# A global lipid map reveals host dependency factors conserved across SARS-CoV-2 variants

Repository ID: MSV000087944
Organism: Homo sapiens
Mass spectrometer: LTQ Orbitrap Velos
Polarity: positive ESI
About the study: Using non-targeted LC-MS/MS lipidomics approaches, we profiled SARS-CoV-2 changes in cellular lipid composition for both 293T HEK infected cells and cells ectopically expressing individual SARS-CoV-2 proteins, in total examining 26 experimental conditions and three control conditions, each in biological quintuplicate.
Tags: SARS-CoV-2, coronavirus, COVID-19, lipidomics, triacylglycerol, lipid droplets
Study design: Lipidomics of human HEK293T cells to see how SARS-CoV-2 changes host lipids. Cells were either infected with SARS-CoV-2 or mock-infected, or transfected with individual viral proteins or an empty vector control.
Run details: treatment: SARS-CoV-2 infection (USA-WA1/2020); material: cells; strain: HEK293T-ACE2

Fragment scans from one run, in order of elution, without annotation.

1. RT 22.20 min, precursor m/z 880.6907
207.9279 <13.4>
229.1445 <18.7>
520.4053 <27.2>
681.4169 <17.1>
695.5996 <52.6>
748.3885 <11.2>
749.9705 <10.8>
763.8916 <52.9>
821.1507 <57.8>
822.5908 <21.4>
852.4119 <12.3>
862.6896 <100.0>

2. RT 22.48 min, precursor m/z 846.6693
184.1250 <23.2>
289.0913 <3.6>
661.7228 <46.8>
705.0401 <4.4>
705.6505 <100.0>
786.5229 <9.0>
788.6797 <41.1>

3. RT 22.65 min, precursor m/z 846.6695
184.0358 <9.4>
576.4499 <1.4>
655.4217 <2.2>
661.6760 <100.0>
671.8516 <1.5>
684.6014 <1.3>
705.4982 <24.9>
720.2233 <1.8>
776.5997 <1.2>
787.6025 <14.8>
788.4551 <5.2>
803.5094 <2.5>
822.7018 <1.9>
828.6807 <2.9>

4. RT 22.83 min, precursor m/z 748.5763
184.0267 <3.2>
308.3050 <1.6>
605.5641 <10.5>
606.6104 <14.4>
607.5590 <100.0>

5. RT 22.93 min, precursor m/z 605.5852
265.2654 <6.9>
299.2352 <84.4>
300.2387 <5.0>
341.3737 <7.8>
345.2708 <3.5>
346.3878 <73.5>
369.4167 <3.2>
531.8400 <1.0>
569.7844 <5.5>
570.5643 <100.0>
586.0450 <1.7>
586.9067 <2.3>
588.4944 <85.6>

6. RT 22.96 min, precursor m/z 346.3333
79.1055 <2.8>
82.0877 <2.4>
85.0611 <2.1>
95.1183 <8.6>
96.1088 <3.9>
98.1319 <3.0>
102.1261 <1.9>
107.1188 <3.6>
109.1296 <4.5>
121.1579 <16.1>
122.1360 <3.9>
123.1236 <2.9>
133.0906 <1.6>
135.0662 <22.1>
136.1281 <5.4>
139.1487 <2.1>
154.1740 <2.6>
157.2053 <2.5>
158.1839 <4.6>
163.1631 <2.9>
167.1399 <1.9>
168.1535 <2.0>
177.1885 <2.5>
184.1978 <2.6>
212.2622 <2.2>
253.2984 <12.8>
254.3022 <46.7>
272.3111 <100.0>
290.2524 <8.0>
328.3111 <4.1>
329.1987 <1.6>

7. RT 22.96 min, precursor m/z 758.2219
91.0574 <7.3>
147.0659 <4.4>
149.0450 <54.5>
167.0557 <20.8>
207.0325 <3.0>
221.0847 <32.1>
223.0639 <4.7>
225.0432 <30.7>
239.0953 <27.3>
266.9989 <2.3>
281.0514 <46.8>
285.0101 <11.5>
295.1035 <3.1>
299.0120 <1.1>
299.0621 <100.0>
299.1228 <1.0>
324.9863 <1.3>
326.9656 <4.6>
341.0181 <31.6>
344.9768 <16.2>
355.0704 <43.0>
359.0288 <75.0>
373.0815 <1.1>
400.9852 <3.4>
415.0371 <52.5>
418.9964 <2.5>
429.0893 <18.5>
460.9518 <1.8>
475.0039 <6.6>
503.1085 <4.4>

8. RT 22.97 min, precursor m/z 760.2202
149.0452 <60.9>
150.0448 <8.2>
151.0418 <8.1>
167.0561 <21.2>
184.0737 <22.8>
221.0851 <34.4>
222.0848 <9.6>
223.0827 <10.6>
225.0436 <32.3>
227.0405 <7.5>
239.0958 <29.7>
240.0967 <8.0>
241.0932 <9.1>
281.0517 <45.3>
282.0525 <17.7>
283.0499 <25.6>
299.0626 <100.0>
300.0630 <37.8>
301.0602 <53.7>
341.0184 <20.5>
342.0191 <11.9>
343.0168 <17.6>
355.0709 <44.8>
356.0713 <21.4>
357.0688 <37.3>
359.0295 <50.9>
360.0298 <25.6>
361.0273 <46.1>
415.0379 <34.8>
416.0383 <26.4>
417.0359 <50.4>
429.0900 <20.1>
430.0909 <14.4>
431.0883 <32.2>
477.0042 <7.5>
505.1071 <15.2>

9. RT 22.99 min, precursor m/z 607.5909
299.1591 <24.3>
300.1936 <39.9>
301.2726 <22.1>
341.1873 <2.8>
346.2942 <14.9>
347.2760 <27.3>
348.3906 <25.1>
369.2295 <2.4>
495.3695 <1.7>
551.3116 <15.4>
570.4649 <3.2>
571.6659 <10.0>
572.5389 <89.9>
573.1584 <2.5>
577.5488 <1.2>
588.8306 <1.6>
590.4421 <100.0>

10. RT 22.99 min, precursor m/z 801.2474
184.0020 <100.0>
184.9864 <18.4>
186.1116 <1.6>
782.5465 <19.9>
783.7154 <6.2>

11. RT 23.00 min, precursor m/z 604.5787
299.1836 <81.8>
300.2988 <3.6>
345.3175 <63.8>
568.8882 <12.1>
569.5889 <100.0>
585.5128 <2.3>
587.4874 <94.7>

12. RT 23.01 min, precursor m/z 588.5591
225.2200 <18.9>
243.2319 <14.2>
271.3233 <3.3>
272.3375 <11.3>
290.3627 <10.7>
299.2698 <61.9>
300.2818 <7.8>
328.3697 <2.1>
345.3785 <13.0>
346.3985 <77.1>
568.6099 <3.6>
569.6248 <25.2>
570.6008 <100.0>
571.2693 <3.7>

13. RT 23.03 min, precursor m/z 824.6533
183.9945 <100.0>
510.4467 <2.4>
641.7238 <3.1>
683.6439 <31.4>
764.7026 <6.7>
765.6130 <16.4>

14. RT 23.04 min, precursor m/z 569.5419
121.0452 <4.9>
123.0333 <6.1>
127.1316 <1.4>
128.0767 <1.0>
135.1260 <10.2>
137.1077 <4.8>
139.0752 <2.0>
143.1312 <2.4>
149.1213 <3.8>
151.0944 <3.3>
155.1120 <1.0>
157.1996 <2.9>
163.0982 <2.5>
167.1518 <1.1>
171.1999 <4.3>
207.2344 <4.5>
209.1512 <1.4>
225.1342 <47.3>
253.2371 <26.4>
270.2380 <4.8>
271.2448 <100.0>
299.2722 <16.9>
308.3734 <1.1>
309.3459 <2.0>
326.3782 <1.4>
327.2815 <22.4>
495.5305 <7.7>
513.5065 <1.6>

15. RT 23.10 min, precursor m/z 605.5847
135.0567 <1.1>
136.1570 <1.1>
243.2898 <1.1>
247.2873 <1.4>
265.2262 <5.3>
285.3376 <1.4>
299.2031 <40.5>
300.2766 <37.1>
301.3372 <2.3>
340.2986 <1.9>
341.3110 <1.4>
346.3579 <28.8>
347.3454 <25.6>
480.2333 <1.1>
519.3877 <1.3>
522.6248 <1.4>
548.5197 <1.4>
551.0204 <1.2>
571.5960 <100.0>
572.2133 <2.6>
587.6557 <2.7>
589.4765 <85.6>

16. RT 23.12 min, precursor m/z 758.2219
91.0575 <7.6>
147.0660 <4.8>
149.0453 <51.1>
167.0559 <20.6>
184.0735 <3.2>
207.0323 <2.9>
221.0851 <33.1>
223.0644 <3.7>
225.0437 <32.0>
227.0221 <1.2>
239.0956 <27.2>
266.9991 <1.9>
281.0519 <47.6>
285.0107 <12.3>
295.1031 <2.9>
299.0626 <100.0>
324.9883 <1.3>
326.9663 <3.7>
341.0186 <31.9>
342.9970 <1.4>
344.9774 <17.1>
355.0710 <44.1>
359.0295 <74.0>
400.9865 <3.3>
415.0378 <53.0>
418.9959 <2.7>
429.0900 <17.6>
460.9532 <2.0>
475.0046 <7.0>
489.0550 <1.1>
503.1091 <5.2>

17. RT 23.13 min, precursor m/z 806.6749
183.9793 <2.1>
266.2534 <3.3>
294.3119 <5.3>
311.2288 <1.4>
364.2152 <24.1>
385.2782 <5.5>
386.2185 <6.6>
387.2913 <2.6>
389.3692 <3.3>
390.3101 <8.7>
392.2291 <100.0>
415.2935 <64.8>
417.3175 <2.3>
418.2982 <11.0>
420.3148 <9.7>
421.3093 <16.6>
422.3134 <10.2>
443.3357 <23.0>
492.4776 <2.0>
538.3093 <1.2>
665.4822 <16.6>
666.1736 <1.0>
748.7797 <3.7>
763.5880 <1.9>
776.6481 <3.3>
777.3777 <1.2>
788.5748 <22.9>
789.5363 <1.0>
797.4144 <1.8>

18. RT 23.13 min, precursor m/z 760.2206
149.0453 <52.7>
150.0443 <7.2>
151.0421 <7.4>
167.0562 <20.0>
184.0740 <85.5>
221.0850 <38.1>
222.0842 <8.4>
223.0811 <10.5>
225.0438 <27.3>
226.0441 <8.4>
227.0401 <11.2>
239.0955 <30.9>
240.0969 <8.8>
241.0932 <9.8>
281.0516 <39.6>
282.0529 <15.6>
283.0494 <21.0>
299.0625 <100.0>
300.0629 <38.8>
301.0602 <51.5>
341.0180 <21.2>
342.0194 <10.6>
343.0169 <17.7>
355.0709 <40.3>
356.0717 <23.5>
357.0687 <31.5>
359.0292 <52.1>
360.0298 <23.8>
361.0275 <40.3>
415.0376 <35.6>
416.0379 <25.6>
417.0364 <52.8>
429.0899 <21.0>
430.0906 <20.1>
431.0876 <30.6>
505.1078 <22.1>

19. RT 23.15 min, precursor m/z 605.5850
135.1284 <1.1>
264.3153 <2.1>
265.3177 <6.2>
290.7368 <1.1>
299.2353 <84.3>
300.2933 <4.6>
341.3571 <3.8>
345.3347 <5.0>
346.3523 <75.3>
479.3607 <1.1>
569.6606 <6.3>
570.5779 <100.0>
587.3510 <5.7>
588.5801 <83.0>
589.2803 <3.5>

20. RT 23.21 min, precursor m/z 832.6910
184.0397 <17.6>
267.0494 <10.1>
281.1399 <12.4>
292.2952 <9.4>
355.0175 <76.7>
356.1425 <14.4>
364.3059 <28.6>
385.2861 <4.7>
390.3286 <100.0>
392.3416 <6.0>
418.3672 <7.5>
429.0807 <11.1>
443.3668 <54.9>
446.5038 <6.4>
469.2795 <11.0>
490.1862 <5.1>
492.4675 <13.3>
493.7258 <5.1>
503.3632 <11.9>
537.5775 <6.0>
576.8475 <6.8>
633.3690 <7.2>
647.6274 <31.0>
691.0928 <19.5>
691.7512 <48.2>
710.6147 <7.5>
731.1290 <14.9>
731.8806 <5.5>
772.4478 <7.4>
773.7403 <35.0>
774.7638 <24.1>
789.7072 <6.8>
814.7551 <36.8>
815.6471 <13.6>
823.2291 <8.2>
824.8050 <4.9>

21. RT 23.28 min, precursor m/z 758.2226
147.0659 <3.7>
149.0453 <41.1>
167.0560 <14.1>
184.0740 <6.0>
207.0325 <3.0>
221.0851 <27.3>
223.0644 <3.5>
225.0435 <26.7>
239.0957 <24.8>
267.0004 <1.4>
281.0313 <1.1>
281.0518 <45.1>
285.0111 <6.7>
295.1040 <4.8>
299.0626 <100.0>
313.1154 <2.1>
326.9654 <2.9>
339.2905 <1.2>
340.2936 <1.1>
341.0186 <27.2>
344.9774 <8.5>
355.0710 <48.5>
359.0294 <59.9>
367.3227 <2.4>
368.3256 <3.9>
369.1229 <1.7>
373.0811 <1.1>
400.9835 <2.6>
415.0378 <54.8>
418.9959 <2.2>
429.0898 <32.2>
460.9546 <1.6>
475.0040 <6.7>
503.1084 <12.9>
563.0713 <1.3>
616.5758 <1.4>

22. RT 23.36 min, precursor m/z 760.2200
149.0452 <24.2>
150.0445 <3.7>
151.0426 <3.7>
167.0558 <8.9>
184.0739 <100.0>
221.0847 <14.8>
222.0861 <4.7>
223.0802 <4.1>
225.0434 <13.5>
227.0409 <3.4>
239.0960 <13.2>
240.0956 <4.0>
241.0933 <3.6>
281.0521 <21.1>
282.0521 <7.5>
283.0491 <8.0>
299.0625 <43.1>
300.0627 <14.3>
301.0599 <22.2>
341.0180 <9.3>
342.0176 <4.8>
343.0165 <9.3>
355.0707 <15.9>
356.0711 <9.0>
357.0688 <14.6>
359.0299 <22.2>
360.0304 <11.8>
361.0276 <17.3>
415.0377 <16.4>
416.0391 <11.5>
417.0355 <23.6>
429.0904 <11.4>
430.0899 <6.7>
431.0883 <14.8>
503.1096 <3.7>
505.1069 <10.0>

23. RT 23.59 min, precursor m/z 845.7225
93.9657 <2.3>
94.0686 <2.1>
94.9718 <2.1>
101.0091 <2.4>
104.1076 <2.8>
105.8559 <3.9>
124.9998 <2.8>
145.1569 <2.3>
184.0739 <100.0>
185.0775 <32.0>
186.0786 <21.1>
213.2073 <2.6>
295.9662 <2.4>
382.8676 <2.9>
447.3156 <2.5>
669.5391 <2.3>
693.5847 <2.9>
715.7985 <2.4>
761.5733 <2.7>

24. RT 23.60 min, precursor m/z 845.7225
184.0300 <100.0>
185.0775 <25.8>
186.2191 <4.1>
268.1292 <17.5>
460.3907 <6.6>
506.5803 <3.5>
518.6220 <7.5>
521.2382 <4.6>
530.0983 <9.1>
562.6353 <9.2>
587.3260 <2.9>
607.4311 <14.9>
608.4318 <7.7>
631.4752 <8.1>
657.9637 <11.5>
659.7107 <23.1>
662.7640 <5.1>
760.9027 <17.4>
761.7451 <10.1>
772.4160 <3.1>
806.8467 <17.5>
816.4294 <26.0>
828.0084 <16.5>
836.8756 <26.3>

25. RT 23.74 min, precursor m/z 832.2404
147.0657 <2.1>
149.0452 <30.2>
167.0559 <11.5>
184.0742 <2.2>
207.0327 <1.7>
221.0850 <31.6>
223.0640 <1.5>
225.0435 <20.4>
239.0956 <28.8>
266.9997 <3.6>
281.0518 <22.5>
285.0104 <21.2>
295.1042 <2.0>
299.0624 <50.7>
326.9659 <2.3>
341.0185 <12.3>
344.9774 <9.2>
355.0707 <100.0>
359.0292 <27.8>
373.0811 <2.0>
400.9853 <8.2>
415.0375 <24.1>
418.9962 <6.1>
429.0896 <6.7>
460.9520 <1.8>
475.0040 <1.9>
489.0570 <2.6>

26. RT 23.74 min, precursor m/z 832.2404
221.0282 <3.4>
250.9876 <1.6>
264.9953 <1.3>
267.0051 <11.4>
281.0534 <24.7>
295.0804 <1.1>
341.0239 <7.0>
355.0710 <100.0>
415.0662 <3.8>
429.1188 <12.5>
502.3006 <1.6>
503.1185 <17.3>
576.3911 <1.1>
577.1693 <3.9>
803.1840 <1.6>
815.0964 <1.9>

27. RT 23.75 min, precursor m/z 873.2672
184.0047 <6.9>
433.2977 <15.3>
461.4108 <3.0>
526.4280 <8.1>
573.7714 <2.8>
574.8495 <2.9>
599.5783 <5.1>
614.5244 <5.2>
616.7836 <14.3>
632.9397 <4.0>
678.0528 <36.6>
687.6977 <6.6>
689.5952 <15.8>
710.5312 <6.3>
731.6252 <94.7>
732.6512 <100.0>
750.7935 <11.1>
796.8090 <3.8>
813.7328 <27.3>
816.0297 <7.0>
826.4170 <4.8>
829.4512 <38.3>
830.2153 <28.2>
830.8170 <76.7>
844.4900 <7.6>

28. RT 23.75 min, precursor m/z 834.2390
149.0452 <52.7>
167.0558 <21.5>
221.0849 <48.0>
222.0854 <11.7>
223.0818 <11.6>
225.0435 <31.3>
226.0443 <9.8>
227.0402 <8.7>
239.0954 <45.2>
240.0962 <12.7>
241.0922 <10.2>
281.0518 <30.0>
282.0523 <10.9>
283.0500 <13.7>
285.0103 <27.8>
286.0108 <10.6>
287.0077 <12.3>
299.0626 <63.8>
300.0631 <26.2>
301.0601 <29.6>
341.0170 <12.7>
343.0174 <9.7>
344.9776 <10.6>
346.9757 <6.8>
355.0707 <100.0>
356.0714 <46.4>
357.0686 <69.9>
359.0291 <28.5>
360.0294 <16.7>
361.0277 <22.4>
400.9834 <6.9>
402.9838 <7.3>
415.0374 <22.0>
416.0391 <12.6>
417.0359 <22.4>
420.9969 <7.4>

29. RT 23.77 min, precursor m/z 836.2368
146.9819 <13.5>
149.0451 <25.6>
150.0436 <5.8>
151.0421 <7.6>
167.0560 <9.0>
221.0848 <13.0>
222.0855 <6.6>
223.0815 <12.5>
225.0430 <12.5>
227.0405 <6.1>
239.0956 <13.6>
240.0972 <5.9>
241.0921 <9.1>
281.0520 <8.1>
282.0523 <5.3>
283.0492 <9.1>
285.0103 <10.1>
286.0117 <6.1>
287.0071 <9.2>
299.0622 <20.3>
300.0633 <14.0>
301.0604 <21.5>
346.9727 <5.3>
355.0709 <23.8>
356.0710 <22.7>
357.0685 <44.2>
358.0690 <16.4>
359.0269 <9.3>
359.0651 <13.6>
360.0281 <7.6>
361.0278 <13.7>
417.0374 <9.6>
652.6012 <100.0>
653.6052 <18.8>
776.5940 <40.3>
777.5964 <8.4>

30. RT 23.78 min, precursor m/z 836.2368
221.0239 <2.7>
267.0123 <6.1>
267.9940 <3.6>
269.0344 <5.3>
270.9830 <1.4>
281.0277 <9.2>
282.0148 <7.2>
282.9868 <12.2>
284.0243 <4.1>
284.9955 <1.9>
341.0326 <2.0>
342.0590 <1.5>
342.9925 <3.9>
344.9594 <1.4>
355.0613 <26.3>
356.0341 <26.3>
357.0150 <53.3>
358.0223 <21.2>
359.0477 <19.0>
417.0889 <2.7>
429.1198 <2.6>
430.1302 <3.2>
431.0520 <7.9>
432.1373 <2.5>
433.0417 <2.4>
504.2064 <3.5>
505.1125 <5.9>
506.1060 <5.2>
507.0978 <6.1>
578.3799 <1.8>
580.1600 <2.3>
652.5903 <5.9>
653.6232 <2.4>
776.5479 <100.0>
777.5922 <41.3>
818.8760 <4.4>

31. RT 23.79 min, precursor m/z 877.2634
184.0708 <19.3>
185.0038 <3.9>
186.0938 <1.1>
203.2586 <1.7>
229.0301 <2.4>
356.0620 <3.5>
449.3314 <1.8>
450.3737 <2.9>
595.2882 <1.7>
608.4362 <4.4>
612.5874 <2.8>
615.4272 <2.8>
624.6110 <1.5>
694.1953 <5.9>
735.5647 <100.0>
736.6885 <68.7>
754.5416 <1.3>
777.5778 <2.7>
817.6994 <10.0>
818.7352 <5.3>
859.2654 <9.8>

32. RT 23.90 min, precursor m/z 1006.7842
282.1385 <85.3>
402.1428 <25.4>
403.0905 <30.8>
429.3313 <11.8>
626.6237 <9.0>
627.5745 <45.0>
698.6906 <24.9>
699.6166 <25.4>
723.3904 <60.0>
724.3992 <6.0>
725.5617 <100.0>
791.6129 <12.0>
875.5352 <26.1>
912.6378 <15.2>
946.8276 <5.4>
971.2580 <9.0>
978.1542 <11.7>
988.7468 <80.9>
989.7733 <9.6>

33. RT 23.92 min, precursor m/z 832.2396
124.9995 <1.6>
147.0660 <2.6>
149.0451 <37.0>
167.0557 <13.0>
184.0737 <82.6>
184.1048 <1.1>
185.0774 <10.0>
186.0777 <1.0>
207.0329 <1.4>
221.0848 <35.0>
223.0646 <1.6>
225.0433 <23.6>
239.0954 <30.9>
266.9996 <3.8>
281.0515 <22.5>
285.0103 <26.6>
295.1031 <2.5>
299.0622 <56.3>
326.9665 <3.1>
341.0182 <13.9>
344.9771 <12.1>
355.0705 <100.0>
359.0290 <31.0>
373.0823 <2.8>
400.9856 <8.7>
415.0374 <21.5>
418.9963 <8.0>
429.0887 <6.3>
460.9531 <2.2>
475.0014 <1.5>
489.0554 <1.8>

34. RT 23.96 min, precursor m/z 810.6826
95.0855 <5.5>
117.0775 <5.5>
123.1344 <6.2>
138.0723 <5.9>
140.9841 <5.9>
146.9814 <7.9>
184.0735 <100.0>
185.0769 <6.4>
224.2296 <5.9>
250.2516 <5.8>
262.2535 <34.5>
264.2665 <19.2>
299.7343 <6.2>
342.9409 <6.7>
358.7611 <7.1>
364.7061 <5.9>
401.3794 <6.4>
418.3396 <11.1>
438.8520 <6.9>
444.0263 <6.4>
499.8549 <5.9>
518.5986 <6.4>
590.6462 <6.6>
607.6195 <16.9>
617.7413 <6.5>
627.5896 <25.8>
650.9546 <6.8>
665.4501 <6.9>
669.6190 <20.3>
694.4547 <6.7>
696.3661 <6.4>
719.8642 <6.3>
751.5757 <14.2>
796.6282 <6.6>

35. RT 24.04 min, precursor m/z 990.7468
283.2000 <64.0>
390.0868 <15.6>
453.4326 <33.7>
554.6839 <13.5>
579.7502 <26.5>
606.7357 <54.0>
611.4509 <47.1>
648.8221 <90.4>
666.5361 <47.0>
683.5860 <24.7>
709.6848 <35.1>
772.8495 <49.4>
807.8067 <65.9>
820.8242 <74.6>
828.7566 <21.5>
876.8411 <9.7>
902.7669 <25.3>
930.2143 <100.0>
944.5383 <61.8>
972.5813 <68.1>
973.6866 <12.2>

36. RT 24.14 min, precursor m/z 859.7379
184.1055 <63.1>
185.0192 <52.5>
185.9691 <19.7>
356.2603 <18.7>
475.5495 <40.4>
504.2839 <33.7>
521.8733 <12.0>
542.3275 <24.5>
574.5074 <16.6>
585.3099 <11.2>
587.5096 <15.1>
601.4342 <54.1>
615.4621 <10.1>
621.3906 <17.0>
635.1498 <6.9>
651.7622 <19.8>
674.2810 <10.2>
691.5345 <12.8>
696.4890 <21.3>
718.1813 <33.8>
740.3324 <8.3>
766.5036 <6.8>
783.6922 <26.3>
798.3295 <14.7>
799.6070 <20.6>
800.5156 <64.6>
801.6175 <35.9>
808.3670 <11.5>
816.8304 <18.0>
823.9250 <10.8>
829.6516 <10.2>
830.4271 <83.3>
838.1781 <27.4>
839.2859 <8.1>
842.0383 <100.0>
842.7198 <13.7>

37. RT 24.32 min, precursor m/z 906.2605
91.0575 <1.6>
147.0659 <4.0>
149.0453 <42.4>
167.0561 <14.9>
184.0753 <1.6>
207.0327 <3.0>
209.0126 <1.3>
221.0851 <47.8>
223.0649 <2.3>
225.0438 <42.5>
227.0234 <1.8>
239.0959 <41.5>
266.9998 <4.9>
268.9803 <1.0>
281.0520 <23.4>
285.0107 <28.7>
295.1047 <4.6>
299.0628 <51.5>
313.1151 <1.0>
324.9876 <1.9>
326.9666 <2.1>
339.0417 <1.0>
341.0190 <38.8>
342.9988 <1.2>
344.9776 <9.4>
355.0712 <100.0>
359.0297 <86.5>
373.0816 <2.5>
400.9858 <13.4>
415.0381 <21.6>
418.9972 <10.1>
429.0901 <32.5>
460.9526 <1.6>
475.0057 <4.7>
489.0579 <3.8>
534.9677 <1.5>

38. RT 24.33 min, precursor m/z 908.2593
149.0454 <77.0>
167.0559 <27.1>
221.0850 <73.0>
222.0858 <18.7>
223.0816 <13.7>
225.0437 <67.9>
226.0437 <15.9>
227.0400 <12.7>
239.0957 <64.1>
240.0963 <13.3>
241.0926 <12.1>
281.0520 <31.0>
282.0527 <11.1>
283.0506 <12.1>
285.0106 <38.4>
286.0102 <12.8>
287.0086 <11.6>
299.0626 <70.3>
300.0628 <27.5>
301.0602 <28.0>
341.0186 <44.5>
342.0202 <14.6>
343.0174 <21.0>
355.0711 <100.0>
356.0717 <50.8>
357.0690 <56.6>
359.0294 <97.6>
360.0300 <44.2>
361.0276 <58.0>
400.9864 <10.4>
415.0376 <17.9>
416.0373 <12.0>
417.0364 <14.5>
429.0899 <29.1>
430.0904 <21.5>
431.0882 <26.8>

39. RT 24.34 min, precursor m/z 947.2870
282.1609 <8.2>
579.4225 <51.7>
614.3954 <30.2>
616.5032 <41.1>
630.7706 <29.8>
632.5970 <23.1>
646.4722 <25.5>
661.2961 <44.5>
662.6012 <22.3>
690.5142 <30.9>
804.4859 <19.7>
845.6136 <36.5>
850.5159 <24.8>
876.7603 <19.5>
928.6675 <100.0>

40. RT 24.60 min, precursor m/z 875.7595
184.0685 <8.9>
518.8665 <92.9>
557.5361 <26.2>
593.3646 <8.4>
614.6406 <25.6>
616.3754 <21.4>
617.5129 <13.6>
624.3271 <11.9>
632.6964 <12.1>
636.9108 <40.6>
637.6157 <21.4>
648.8594 <17.5>
679.8665 <41.3>
690.7193 <92.5>
692.5525 <46.2>
706.0304 <52.0>
711.2000 <9.8>
713.6489 <3.4>
725.5259 <43.0>
733.9222 <29.2>
735.5612 <52.0>
758.5256 <27.2>
763.9599 <14.9>
780.6499 <7.3>
783.3157 <11.0>
791.7054 <44.2>
795.7647 <4.8>
816.1397 <9.4>
817.6195 <27.1>
832.5562 <35.0>
837.7030 <49.9>
845.9920 <100.0>
846.7039 <20.3>
